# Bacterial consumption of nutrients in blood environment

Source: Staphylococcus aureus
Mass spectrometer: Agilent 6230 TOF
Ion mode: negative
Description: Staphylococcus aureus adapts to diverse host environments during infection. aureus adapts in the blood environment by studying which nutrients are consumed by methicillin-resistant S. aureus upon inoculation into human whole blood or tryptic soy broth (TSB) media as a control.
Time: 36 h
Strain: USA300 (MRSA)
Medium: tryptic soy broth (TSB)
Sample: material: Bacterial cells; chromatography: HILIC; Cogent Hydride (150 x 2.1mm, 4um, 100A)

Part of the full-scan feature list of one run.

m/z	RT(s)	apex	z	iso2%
310.035	22	1.7e4	-	-
285.046	23	6.3e3	-	-
1021.596	24	8.9e3	-	-
138.858	38	8.2e3	-	-
239.085	40	6.0e3	-	-
286.915	41	6.0e3	-	-
296.053	42	7.0e3	-	-
293.048	45	5.0e4	-	-
231.030	45	4.5e4	-	-
377.070	45	4.3e4	1	-
253.015	45	3.8e4	-	-
309.043	45	3.7e4	-	-
201.021	46	5.3e4	1	-
1108.009	46	5.0e4	1	36
1158.987	46	4.1e4	1	17
172.990	46	3.4e4	-	-
291.068	46	2.0e4	-	-
331.103	46	1.9e4	-	-
114.933	46	1.9e4	-	-
363.037	46	1.7e4	1	49
503.038	46	1.6e4	1	-
349.024	46	1.3e4	-	-
1124.005	46	1.1e4	-	-
1138.019	46	9.8e3	-	-
198.989	46	8.9e3	-	-
337.039	46	8.5e3	-	-
295.942	46	6.6e3	-	-
518.090	47	3.6e4	1	-
327.048	47	1.7e4	-	-
276.894	47	1.6e4	-	-
336.949	47	1.5e4	-	-
212.001	47	1.5e4	-	-
261.009	47	1.5e4	-	-
455.015	47	1.4e4	-	-
550.115	47	1.3e4	-	-
298.040	47	1.3e4	-	-
383.057	47	1.3e4	-	-
387.927	47	1.1e4	-	-
184.910	47	9.9e3	-	-
449.068	47	9.7e3	-	-
663.478	47	8.4e3	-	-
252.947	47	8.0e3	-	-
463.082	47	7.1e3	-	-
476.991	47	6.7e3	-	-
216.929	47	6.5e3	-	-
192.962	47	6.1e3	-	-
170.941	48	4.6e4	-	-
637.148	48	3.1e4	1	20
79.957	48	2.6e4	-	-
349.874	48	1.5e4	-	-
276.052	48	1.3e4	-	-
392.006	48	1.1e4	-	-
182.013	48	8.3e3	-	-
172.939	48	6.7e3	-	-
627.107	48	6.5e3	-	-
384.060	48	6.0e3	-	-
153.018	49	3.0e4	-	-
270.749	49	2.7e4	-	-
290.068	49	2.5e4	-	-
286.005	49	2.3e4	-	-
268.750	49	2.0e4	-	-
424.085	49	2.0e4	-	-
214.969	49	1.7e4	-	-
219.991	49	1.6e4	-	-
379.967	49	7.1e3	-	-
229.963	50	3.0e4	-	-
200.953	50	2.7e4	-	-
239.759	50	1.7e4	-	-
201.804	50	1.5e4	-	-
387.021	50	1.5e4	-	-
255.994	50	1.3e4	-	-
143.912	50	1.2e4	-	-
324.053	50	1.0e4	-	-
154.974	50	8.9e3	-	-
409.978	50	7.8e3	-	-
216.790	50	7.2e3	-	-
329.983	50	6.5e3	-	-
275.991	50	6.4e3	-	-
200.814	50	6.2e3	-	-
480.959	51	4.1e4	1	15
241.758	51	3.4e4	-	-
232.975	51	2.8e4	-	-
243.758	51	2.7e4	-	-
141.919	51	1.7e4	-	-
329.013	51	1.5e4	-	-
171.007	51	1.5e4	-	-
245.758	51	1.2e4	-	-
218.788	51	9.7e3	-	-
1099.838	51	9.1e3	-	-
285.706	51	8.9e3	-	-
192.911	51	8.2e3	-	-
248.032	51	7.7e3	-	-
194.908	51	6.8e3	-	-
278.030	51	6.4e3	-	-
797.248	51	6.2e3	-	-
445.896	51	6.1e3	-	-
287.985	52	3.4e4	-	-
194.995	52	2.3e4	-	-
263.066	52	2.1e4	-	-
300.013	52	1.8e4	-	-
